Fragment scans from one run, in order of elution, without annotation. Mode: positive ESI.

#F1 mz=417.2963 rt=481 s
# m/z (Th);Rel. Int.
111.101;0.041
162.102;0.037
177.121;0.034
184.071;0.092
188.132;0.038
203.048;0.037
234.105;0.034
245.126;0.038
278.262;0.035
302.159;0.034
321.136;0.120
370.282;0.037
417.298;1.000

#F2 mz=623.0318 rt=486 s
# m/z (Th);Rel. Int.
267.940;0.185
311.950;0.126
331.954;0.166
351.957;0.176
393.966;0.207
413.970;0.202
415.963;0.148
455.982;0.274
475.985;0.278
477.982;0.372
540.005;0.934
541.014;0.127
558.014;0.310
623.028;1.000

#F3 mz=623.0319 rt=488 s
# m/z (Th);Rel. Int.
245.933;0.090
331.951;0.148
351.960;0.086
353.956;0.093
393.972;0.295
413.977;0.174
415.971;0.175
455.976;0.121
475.990;0.231
477.989;0.378
540.005;1.000
541.013;0.198
558.016;0.313
623.035;0.873

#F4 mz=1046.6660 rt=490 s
# m/z (Th);Rel. Int.
146.979;0.122
184.073;0.103
226.952;0.042
378.912;0.038
599.497;0.071
600.509;0.044
697.470;0.049
723.508;0.064
782.483;0.055
782.560;0.187
783.549;0.055
783.584;0.064
796.612;0.039
1046.661;1.000

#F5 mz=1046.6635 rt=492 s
# m/z (Th);Rel. Int.
146.978;0.061
226.942;0.051
315.019;0.047
421.235;0.048
723.477;0.059
756.531;0.081
771.617;0.053
781.482;0.060
782.524;0.134
782.567;0.151
783.573;0.135
848.553;0.048
884.520;0.049
1046.667;1.000

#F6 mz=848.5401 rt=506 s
# m/z (Th);Rel. Int.
146.984;1.000
184.075;0.543
577.518;0.147
597.477;0.201
599.493;0.194
600.506;0.139
721.474;0.207
722.476;0.140
723.485;0.117
723.515;0.139
780.566;0.336
781.554;0.279
782.571;0.348
783.574;0.118

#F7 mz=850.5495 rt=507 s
# m/z (Th);Rel. Int.
146.982;1.000
184.072;0.727
577.517;0.151
597.472;0.190
598.476;0.156
599.479;0.200
721.483;0.167
723.460;0.166
723.503;0.373
780.547;0.296
780.563;0.328
781.565;0.239
782.564;0.543
783.557;0.227

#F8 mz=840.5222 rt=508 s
# m/z (Th);Rel. Int.
146.981;0.465
184.075;1.000
200.955;0.068
226.951;0.072
421.230;0.128
575.503;0.069
577.521;0.085
597.482;0.158
599.502;0.075
721.485;0.131
723.491;0.107
780.551;0.226
781.537;0.135
782.576;0.210

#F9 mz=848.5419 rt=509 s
# m/z (Th);Rel. Int.
146.980;0.966
184.075;1.000
575.494;0.230
597.464;0.268
597.493;0.363
598.488;0.375
599.498;0.230
721.476;0.569
722.461;0.213
723.501;0.244
780.553;0.840
781.544;0.441
782.571;0.719
783.568;0.329

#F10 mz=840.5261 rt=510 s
# m/z (Th);Rel. Int.
146.983;0.591
184.039;0.115
184.072;1.000
226.954;0.177
421.231;0.274
597.493;0.157
721.483;0.176
723.482;0.174
778.600;0.112
780.546;0.225
781.554;0.180
782.501;0.095
782.570;0.284
783.544;0.106

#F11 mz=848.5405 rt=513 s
# m/z (Th);Rel. Int.
146.981;1.000
184.071;0.704
575.497;0.145
577.534;0.166
597.484;0.312
598.475;0.183
599.497;0.245
721.489;0.234
723.486;0.264
780.560;0.592
781.510;0.151
781.555;0.341
782.556;0.648
783.560;0.330

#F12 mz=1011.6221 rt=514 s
# m/z (Th);Rel. Int.
146.983;0.095
184.073;0.099
200.957;0.127
421.247;0.107
597.489;0.163
723.501;0.098
780.547;0.303
781.540;0.104
782.595;0.134
806.566;0.088
808.583;0.217
810.563;0.111
810.609;0.110
1011.619;1.000

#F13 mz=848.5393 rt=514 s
# m/z (Th);Rel. Int.
146.981;1.000
184.073;0.574
226.954;0.135
421.225;0.144
597.483;0.258
599.483;0.200
721.480;0.305
722.484;0.183
723.485;0.300
780.550;0.385
781.541;0.226
782.566;0.550
783.578;0.144
784.591;0.183

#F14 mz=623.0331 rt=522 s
# m/z (Th);Rel. Int.
269.935;0.123
331.955;0.138
373.968;0.108
393.968;0.271
413.975;0.148
415.968;0.135
455.981;0.146
475.987;0.176
477.982;0.235
540.003;0.914
541.011;0.136
557.959;0.106
558.018;0.303
623.031;1.000

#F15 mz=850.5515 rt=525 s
# m/z (Th);Rel. Int.
146.981;1.000
184.072;0.390
597.475;0.121
599.490;0.202
721.478;0.281
723.483;0.183
724.466;0.186
725.520;0.116
780.554;0.248
781.548;0.158
782.560;0.310
783.574;0.158
784.575;0.194
785.592;0.110

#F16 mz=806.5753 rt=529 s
# m/z (Th);Rel. Int.
146.982;1.000
184.072;0.498
200.958;0.083
216.923;0.092
601.519;0.095
603.544;0.077
605.548;0.178
623.468;0.091
623.498;0.096
625.526;0.200
627.531;0.326
747.491;0.078
749.487;0.144
751.532;0.254

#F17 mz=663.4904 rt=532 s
# m/z (Th);Rel. Int.
158.965;0.132
200.952;0.282
226.956;0.097
252.882;0.071
311.290;0.333
324.824;0.097
334.235;0.138
421.209;0.087
421.260;0.211
576.458;0.224
645.490;0.060
661.411;0.081
661.468;0.093
663.488;1.000

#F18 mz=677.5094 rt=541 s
# m/z (Th);Rel. Int.
128.029;0.077
135.006;0.130
200.857;0.081
200.953;0.776
216.917;0.092
226.950;0.086
270.966;0.078
435.272;0.224
590.439;0.077
590.480;0.152
591.465;0.107
674.460;0.102
675.518;0.089
677.507;1.000

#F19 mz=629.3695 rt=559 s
# m/z (Th);Rel. Int.
135.003;0.057
139.033;0.037
158.963;0.094
216.888;0.040
216.927;0.081
218.913;0.110
226.942;0.105
273.189;0.075
292.286;0.038
296.329;0.038
345.148;0.038
421.241;0.053
627.643;0.044
629.376;1.000

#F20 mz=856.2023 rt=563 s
# m/z (Th);Rel. Int.
146.980;0.120
200.954;0.121
216.916;0.300
226.954;0.320
243.955;0.130
244.969;0.139
252.873;0.154
270.976;0.173
294.943;0.131
310.930;0.126
601.505;0.132
784.583;0.202
785.561;0.188
856.207;1.000

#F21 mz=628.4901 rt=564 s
# m/z (Th);Rel. Int.
135.002;0.051
200.952;0.108
216.913;0.079
218.921;0.073
226.949;0.071
560.497;1.000
561.499;0.301
562.463;0.073
562.510;0.056
626.269;0.042

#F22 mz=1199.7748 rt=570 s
# m/z (Th);Rel. Int.
226.943;0.013
841.391;0.008
921.598;0.011
1197.198;0.012
1197.593;0.017
1197.771;0.112
1198.202;0.011
1199.778;1.000

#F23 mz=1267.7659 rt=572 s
# m/z (Th);Rel. Int.
226.950;0.055
1197.804;0.072
1199.776;1.000
1200.535;0.084
1200.709;0.324
1200.785;0.802
1201.590;0.145
1201.754;0.310
1201.791;0.271
1202.716;0.051
1202.777;0.127

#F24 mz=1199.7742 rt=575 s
# m/z (Th);Rel. Int.
216.928;0.068
218.907;0.030
226.944;0.067
258.946;0.031
271.984;0.033
362.943;0.031
421.172;0.036
488.874;0.051
520.840;0.032
528.782;0.032
539.380;0.030
590.805;0.032
1197.750;0.235
1199.779;1.000

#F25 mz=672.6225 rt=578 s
# m/z (Th);Rel. Int.
135.001;0.166
158.966;0.156
190.925;0.071
200.948;0.241
206.891;0.089
216.921;0.223
226.927;0.071
226.953;0.148
270.978;0.164
283.249;0.098
336.930;0.144
411.115;0.068
539.402;0.070
672.624;1.000

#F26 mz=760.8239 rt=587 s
# m/z (Th);Rel. Int.
158.968;0.109
184.073;1.000
185.080;0.089
216.925;0.142
218.917;0.066
226.915;0.061
226.950;0.400
352.893;0.091
421.236;0.080

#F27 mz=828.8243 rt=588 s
# m/z (Th);Rel. Int.
158.964;0.320
200.958;0.093
216.920;0.455
218.923;0.124
226.950;1.000
294.939;0.085
352.878;0.202
354.882;0.122
362.918;0.107
420.852;0.092
420.891;0.150
430.921;0.129
494.293;0.080
554.451;0.076

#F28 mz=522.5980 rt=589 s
# m/z (Th);Rel. Int.
134.997;0.115
158.964;0.060
176.064;0.040
184.981;0.041
190.919;0.045
192.926;0.061
200.955;0.041
242.077;0.045
250.922;0.054
252.925;0.047
298.345;0.093
522.593;1.000

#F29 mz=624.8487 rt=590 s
# m/z (Th);Rel. Int.
158.963;0.224
200.955;0.082
216.923;0.271
218.918;0.067
226.952;0.511
352.891;0.048
393.967;0.049
421.229;0.149
422.231;0.057
477.988;0.085
540.009;0.110
558.032;0.062
622.036;1.000
623.039;0.170

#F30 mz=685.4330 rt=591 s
# m/z (Th);Rel. Int.
216.923;0.006
685.433;1.000

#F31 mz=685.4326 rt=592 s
# m/z (Th);Rel. Int.
685.433;1.000

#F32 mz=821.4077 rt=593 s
# m/z (Th);Rel. Int.
685.434;1.000
686.438;0.401
687.443;0.106

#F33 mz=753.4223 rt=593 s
# m/z (Th);Rel. Int.
226.944;0.044
685.291;0.051
685.430;1.000
686.440;0.438
687.441;0.129

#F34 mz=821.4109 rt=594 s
# m/z (Th);Rel. Int.
216.922;0.044
226.949;0.051
685.435;1.000
686.438;0.444
687.446;0.124

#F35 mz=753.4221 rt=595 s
# m/z (Th);Rel. Int.
216.922;0.046
218.923;0.042
226.945;0.103
685.432;1.000
686.438;0.514
687.438;0.158

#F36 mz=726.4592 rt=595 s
# m/z (Th);Rel. Int.
685.433;1.000
686.436;0.429
687.441;0.104

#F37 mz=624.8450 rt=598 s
# m/z (Th);Rel. Int.
135.002;0.046
158.964;0.250
216.921;0.443
218.915;0.150
226.948;0.527
352.896;0.052
421.224;0.141
455.988;0.091
475.990;0.056
477.961;0.054
539.994;0.151
621.920;0.087
622.025;1.000
623.041;0.146

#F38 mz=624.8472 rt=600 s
# m/z (Th);Rel. Int.
135.006;0.097
158.967;0.468
216.926;0.456
218.917;0.246
226.910;0.121
226.946;0.631
421.227;0.158
422.216;0.112
455.985;0.087
539.951;0.097
539.989;0.169
558.021;0.086
622.033;1.000
623.016;0.225

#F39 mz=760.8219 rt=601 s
# m/z (Th);Rel. Int.
158.964;0.116
184.074;1.000
185.076;0.079
216.922;0.271
218.923;0.140
226.951;0.538
270.979;0.046
298.030;0.041
321.136;0.044
326.899;0.045
352.896;0.136
362.917;0.045
420.889;0.052
421.237;0.106

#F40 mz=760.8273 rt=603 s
# m/z (Th);Rel. Int.
158.964;0.105
184.072;1.000
216.924;0.459
218.921;0.110
226.952;0.791
270.981;0.064
284.897;0.045
294.935;0.056
352.897;0.142
354.901;0.057
362.927;0.064
420.880;0.083
421.230;0.146
430.921;0.041

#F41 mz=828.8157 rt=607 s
# m/z (Th);Rel. Int.
135.001;0.057
158.964;0.156
216.921;0.478
218.904;0.064
218.931;0.071
226.950;1.000
270.965;0.083
294.933;0.072
352.896;0.241
354.902;0.101
362.924;0.111
420.886;0.119
421.236;0.091
422.876;0.095

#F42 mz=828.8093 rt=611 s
# m/z (Th);Rel. Int.
158.964;0.133
216.920;0.555
218.912;0.120
226.949;1.000
241.074;0.084
270.981;0.107
294.944;0.069
301.142;0.199
352.895;0.227
354.887;0.076
362.909;0.083
420.887;0.145
421.233;0.126
422.884;0.123

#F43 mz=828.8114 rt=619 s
# m/z (Th);Rel. Int.
158.964;0.149
200.961;0.058
216.921;0.266
218.907;0.070
218.927;0.053
226.898;0.072
226.950;1.000
284.911;0.079
294.939;0.075
352.893;0.227
362.926;0.121
420.883;0.128
422.886;0.058
490.871;0.048

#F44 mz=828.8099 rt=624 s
# m/z (Th);Rel. Int.
158.965;0.150
216.923;0.400
218.919;0.134
226.949;1.000
270.981;0.062
284.905;0.058
294.939;0.104
352.897;0.175
354.881;0.063
362.927;0.196
420.887;0.161
421.236;0.105
422.861;0.084
488.881;0.063

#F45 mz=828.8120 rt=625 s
# m/z (Th);Rel. Int.
158.966;0.140
176.070;0.073
200.949;0.064
216.920;0.377
226.951;1.000
270.982;0.056
294.936;0.098
352.904;0.125
354.887;0.131
362.895;0.067
362.926;0.076
420.879;0.115
421.242;0.067
422.876;0.098

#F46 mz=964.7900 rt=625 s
# m/z (Th);Rel. Int.
158.962;0.157
216.922;0.206
218.925;0.086
226.953;1.000
270.977;0.143
294.948;0.108
352.896;0.212
354.896;0.088
362.923;0.167
420.881;0.184
421.895;0.085
430.911;0.145
488.863;0.087
556.863;0.099

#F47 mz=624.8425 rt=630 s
# m/z (Th);Rel. Int.
135.000;0.071
158.964;0.326
200.954;0.104
216.924;0.520
218.920;0.153
226.950;0.476
393.966;0.062
415.973;0.076
421.223;0.144
475.944;0.066
477.993;0.087
539.994;0.102
622.029;1.000
623.033;0.140

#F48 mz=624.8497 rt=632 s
# m/z (Th);Rel. Int.
158.963;0.346
216.921;0.611
218.922;0.186
226.950;0.979
227.957;0.059
336.924;0.063
352.895;0.187
365.124;0.056
420.898;0.056
421.233;0.218
540.006;0.063
621.890;0.053
622.028;1.000
623.038;0.316

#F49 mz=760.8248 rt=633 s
# m/z (Th);Rel. Int.
158.965;0.202
184.075;1.000
185.079;0.077
200.953;0.063
216.922;0.438
218.920;0.168
226.949;0.755
270.976;0.061
294.942;0.067
352.890;0.222
362.925;0.072
420.880;0.083
421.236;0.115
422.883;0.059

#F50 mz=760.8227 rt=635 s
# m/z (Th);Rel. Int.
158.964;0.180
184.076;1.000
200.952;0.097
216.923;0.479
226.950;0.855
227.956;0.082
294.942;0.115
352.902;0.244
354.894;0.094
362.876;0.094
362.930;0.113
420.879;0.174
421.224;0.221
430.916;0.092

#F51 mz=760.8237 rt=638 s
# m/z (Th);Rel. Int.
158.962;0.149
184.070;0.678
185.079;0.049
216.925;0.470
217.080;0.041
218.921;0.129
226.883;0.048
226.952;1.000
227.952;0.049
270.982;0.068
352.902;0.068
362.916;0.050
420.883;0.069
421.228;0.117

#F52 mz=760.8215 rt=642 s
# m/z (Th);Rel. Int.
135.001;0.106
146.979;0.064
158.961;0.071
184.073;0.988
216.920;0.456
218.922;0.162
226.953;1.000
228.954;0.063
294.933;0.057
352.896;0.190
362.916;0.056
420.890;0.106
421.220;0.146
422.233;0.062

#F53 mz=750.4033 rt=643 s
# m/z (Th);Rel. Int.
135.000;0.079
158.960;0.064
184.074;0.049
216.924;0.048
226.944;0.109
270.970;0.052
709.221;0.041
709.376;1.000
710.383;0.462
711.248;0.048
711.382;0.500
712.386;0.169

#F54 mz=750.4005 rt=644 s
# m/z (Th);Rel. Int.
135.001;0.068
158.969;0.070
226.951;0.188
270.981;0.194
321.144;0.058
352.898;0.059
421.228;0.067
709.253;0.149
709.382;1.000
710.380;0.478
711.378;0.562
712.380;0.199
713.359;0.067
750.399;0.054

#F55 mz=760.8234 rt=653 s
# m/z (Th);Rel. Int.
158.958;0.102
184.073;0.443
185.069;0.063
216.921;0.289
226.951;1.000
227.955;0.073
270.967;0.079
352.877;0.155
352.901;0.152
354.874;0.066
362.914;0.139
420.884;0.250
421.225;0.297
488.860;0.065

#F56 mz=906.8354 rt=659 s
# m/z (Th);Rel. Int.
158.966;0.111
226.950;1.000
294.942;0.162
299.067;0.050
362.924;0.365
363.932;0.051
430.910;0.275
498.879;0.047
498.902;0.053
566.896;0.062

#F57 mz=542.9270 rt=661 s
# m/z (Th);Rel. Int.
134.017;0.113
135.003;1.000
158.960;0.073
161.002;0.056
162.049;0.044
200.950;0.321
201.008;0.053
204.053;0.043
204.991;0.045
213.004;0.041
216.964;0.041
226.950;0.064
257.270;0.051
270.978;0.126

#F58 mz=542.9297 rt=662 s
# m/z (Th);Rel. Int.
134.015;0.071
135.001;1.000
158.965;0.057
200.951;0.376
202.990;0.082
204.051;0.074
204.990;0.060
226.939;0.055
270.975;0.206
540.522;0.074

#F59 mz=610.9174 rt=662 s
# m/z (Th);Rel. Int.
134.014;0.084
135.001;1.000
158.961;0.112
200.951;0.712
226.950;0.229
240.963;0.065
270.979;0.472
283.266;0.282
284.211;0.060
284.257;0.071
421.236;0.070
475.918;0.062
607.522;0.068
609.320;0.064

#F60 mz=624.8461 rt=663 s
# m/z (Th);Rel. Int.
135.004;0.093
158.960;0.224
176.069;0.076
200.950;0.073
216.916;0.376
226.948;0.471
352.865;0.095
420.874;0.075
421.232;0.418
422.240;0.073
477.982;0.086
539.990;0.099
622.022;1.000
623.029;0.180

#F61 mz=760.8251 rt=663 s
# m/z (Th);Rel. Int.
158.961;0.113
184.073;0.675
216.902;0.111
216.924;0.368
226.950;1.000
270.975;0.122
294.920;0.114
354.051;0.111
362.925;0.143
420.879;0.207
421.193;0.131
421.234;0.583
422.231;0.138
430.912;0.158

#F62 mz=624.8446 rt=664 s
# m/z (Th);Rel. Int.
158.966;0.122
216.921;0.242
218.924;0.090
226.951;0.779
270.976;0.061
284.979;0.061
352.896;0.109
421.227;0.426
422.233;0.120
540.002;0.088
621.876;0.067
622.022;1.000
622.431;0.060
623.027;0.181

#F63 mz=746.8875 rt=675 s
# m/z (Th);Rel. Int.
134.980;0.105
135.001;0.776
158.963;0.146
200.950;0.539
226.917;0.075
226.951;0.548
228.957;0.079
268.985;0.069
270.974;1.000
272.988;0.084
336.926;0.100
406.961;0.074
421.231;0.149
474.919;0.070

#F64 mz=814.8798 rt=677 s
# m/z (Th);Rel. Int.
134.020;0.091
135.002;0.419
146.956;0.065
146.983;0.148
158.975;0.083
184.074;0.152
200.943;0.172
226.948;0.377
270.974;1.000
271.979;0.088
406.953;0.178
421.223;0.106
627.520;0.085
811.589;0.114

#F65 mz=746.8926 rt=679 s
# m/z (Th);Rel. Int.
134.997;0.275
136.006;0.079
158.968;0.138
200.955;0.433
226.950;0.361
268.930;0.066
269.991;0.157
270.979;1.000
271.971;0.083
336.927;0.244
362.922;0.107
404.908;0.094
421.233;0.099
474.947;0.073

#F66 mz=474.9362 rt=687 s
# m/z (Th);Rel. Int.
134.021;0.069
135.002;1.000
136.006;0.100
200.932;0.159
202.995;0.150
204.057;0.056
270.972;0.153
272.966;0.052
339.187;0.055
473.335;0.077

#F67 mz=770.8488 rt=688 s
# m/z (Th);Rel. Int.
158.965;0.217
226.950;1.000
227.951;0.075
294.940;0.051
362.922;0.208
430.917;0.073

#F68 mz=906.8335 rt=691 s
# m/z (Th);Rel. Int.
158.960;0.088
226.951;1.000
227.956;0.094
294.941;0.111
362.927;0.404
430.912;0.328
498.899;0.052
566.891;0.064

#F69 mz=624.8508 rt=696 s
# m/z (Th);Rel. Int.
158.959;0.177
200.954;0.095
216.924;0.275
218.917;0.128
226.950;0.473
264.265;0.138
270.993;0.080
336.929;0.131
421.236;0.466
422.188;0.085
422.230;0.108
540.011;0.115
622.028;1.000
623.023;0.243

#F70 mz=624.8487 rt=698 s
# m/z (Th);Rel. Int.
134.996;0.075
158.961;0.107
216.920;0.166
226.952;0.257
264.231;0.042
264.264;0.102
270.980;0.084
421.228;0.286
422.241;0.091
539.997;0.086
621.941;0.157
622.028;1.000
622.967;0.046
623.030;0.130

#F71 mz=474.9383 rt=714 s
# m/z (Th);Rel. Int.
134.017;0.111
135.004;1.000
136.003;0.156
200.910;0.067
200.950;0.094
202.992;0.083
203.012;0.071
204.058;0.095
204.980;0.068
270.979;0.110
272.980;0.077
338.257;0.058
473.325;0.107

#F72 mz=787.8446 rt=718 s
# m/z (Th);Rel. Int.
134.981;0.070
135.003;0.169
146.982;0.214
158.960;0.122
184.073;1.000
200.948;0.072
226.950;0.695
243.935;0.188
312.041;0.118
312.980;0.068
362.923;0.125
601.512;0.086
725.534;0.114
784.596;0.125

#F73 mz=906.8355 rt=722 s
# m/z (Th);Rel. Int.
158.962;0.233
176.066;0.045
226.949;1.000
227.950;0.063
294.936;0.190
362.869;0.048
362.924;0.532
363.927;0.047
430.912;0.542
432.922;0.047
498.890;0.097
566.883;0.105

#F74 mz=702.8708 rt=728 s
# m/z (Th);Rel. Int.
158.964;0.323
184.075;0.225
185.080;0.044
200.951;0.052
226.951;1.000
294.947;0.101
362.929;0.091

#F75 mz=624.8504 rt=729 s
# m/z (Th);Rel. Int.
158.962;0.247
200.950;0.072
216.923;0.368
226.951;0.401
294.938;0.045
393.967;0.049
415.975;0.096
475.995;0.042
477.983;0.103
540.006;0.245
558.021;0.046
622.034;1.000
623.037;0.185

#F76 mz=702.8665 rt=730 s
# m/z (Th);Rel. Int.
158.964;0.257
184.074;1.000
185.085;0.056
226.951;0.871
294.935;0.060

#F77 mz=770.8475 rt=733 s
# m/z (Th);Rel. Int.
158.963;0.163
184.071;0.044
226.951;1.000
294.939;0.064
362.921;0.160
430.914;0.106

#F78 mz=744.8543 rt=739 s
# m/z (Th);Rel. Int.
134.997;0.049
146.985;0.076
158.964;0.135
184.074;0.315
200.951;1.000
226.950;0.248
262.903;0.041
336.930;0.220
337.934;0.069
378.861;0.056
378.901;0.041
404.903;0.109
430.920;0.064
472.902;0.055

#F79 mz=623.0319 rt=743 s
# m/z (Th);Rel. Int.
269.935;0.071
331.951;0.137
351.960;0.074
393.967;0.317
413.978;0.110
415.963;0.133
455.983;0.150
457.981;0.084
475.984;0.263
477.988;0.372
540.004;0.943
540.987;0.095
558.015;0.275
623.031;1.000

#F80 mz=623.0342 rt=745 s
# m/z (Th);Rel. Int.
309.951;0.074
331.950;0.173
351.959;0.087
393.971;0.244
413.974;0.133
415.972;0.124
455.985;0.193
457.983;0.085
475.990;0.225
477.984;0.352
540.007;1.000
541.013;0.119
558.011;0.346
623.033;0.888

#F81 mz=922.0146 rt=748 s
# m/z (Th);Rel. Int.
226.974;0.047
293.115;0.058
301.142;0.141
581.834;0.051
766.398;0.050
922.010;1.000

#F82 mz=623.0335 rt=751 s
# m/z (Th);Rel. Int.
289.943;0.063
331.954;0.108
351.962;0.121
393.972;0.236
413.975;0.134
415.973;0.132
455.989;0.200
475.993;0.236
477.987;0.433
478.972;0.061
540.004;0.998
541.014;0.108
558.018;0.308
623.030;1.000

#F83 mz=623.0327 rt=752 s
# m/z (Th);Rel. Int.
269.934;0.061
289.943;0.069
331.954;0.168
351.960;0.077
393.971;0.207
413.979;0.162
415.971;0.114
455.989;0.199
475.993;0.217
477.990;0.390
540.006;1.000
541.012;0.111
558.019;0.337
623.031;0.823

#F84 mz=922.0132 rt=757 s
# m/z (Th);Rel. Int.
174.996;0.023
301.139;0.132
305.273;0.027
404.809;0.023
548.784;0.022
622.032;0.068
629.878;0.023
675.945;0.024
789.982;0.029
790.602;0.029
922.019;1.000

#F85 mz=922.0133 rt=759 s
# m/z (Th);Rel. Int.
159.079;0.023
248.982;0.027
301.136;0.133
475.332;0.025
622.026;0.064
644.018;0.029
652.977;0.025
667.217;0.022
677.992;0.027
780.274;0.022
922.017;1.000

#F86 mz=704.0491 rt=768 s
# m/z (Th);Rel. Int.
170.942;0.059
227.998;0.042
309.946;0.043
406.937;0.054
442.814;0.045
462.124;0.052
477.999;0.046
622.011;0.041
643.940;0.201
644.009;1.000
645.016;0.137
648.925;0.041

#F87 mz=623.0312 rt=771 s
# m/z (Th);Rel. Int.
289.943;0.087
331.954;0.112
351.957;0.116
393.971;0.233
413.978;0.161
415.971;0.133
455.988;0.209
457.985;0.070
475.996;0.238
477.989;0.406
540.007;1.000
541.012;0.132
558.020;0.289
623.032;0.859

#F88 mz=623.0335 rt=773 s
# m/z (Th);Rel. Int.
289.944;0.086
331.950;0.131
351.959;0.094
393.971;0.198
413.979;0.129
415.973;0.179
455.988;0.197
457.982;0.086
475.995;0.219
477.991;0.421
540.005;1.000
541.009;0.116
558.018;0.346
623.031;0.840

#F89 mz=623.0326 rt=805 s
# m/z (Th);Rel. Int.
331.952;0.115
351.958;0.098
353.951;0.061
393.971;0.243
413.977;0.139
415.970;0.144
455.984;0.205
457.984;0.070
475.994;0.204
477.987;0.390
540.006;1.000
541.008;0.117
558.018;0.339
623.034;0.941

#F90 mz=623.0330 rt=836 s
# m/z (Th);Rel. Int.
289.944;0.084
331.954;0.135
351.961;0.108
393.969;0.213
413.977;0.152
415.971;0.136
455.987;0.229
457.982;0.069
475.991;0.264
477.988;0.381
540.006;1.000
541.011;0.152
558.018;0.285
623.031;0.929

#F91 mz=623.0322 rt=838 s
# m/z (Th);Rel. Int.
289.943;0.066
331.952;0.119
351.960;0.096
393.968;0.225
413.980;0.141
415.968;0.129
455.987;0.182
457.984;0.065
475.995;0.233
477.990;0.419
540.005;1.000
541.009;0.132
558.016;0.339
623.032;0.951

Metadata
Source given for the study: animalia
MS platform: maXis
Preparation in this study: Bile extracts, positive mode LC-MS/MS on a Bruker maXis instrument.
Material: bile
Method: positive mode LC-MS/MS, maXis
Dataset: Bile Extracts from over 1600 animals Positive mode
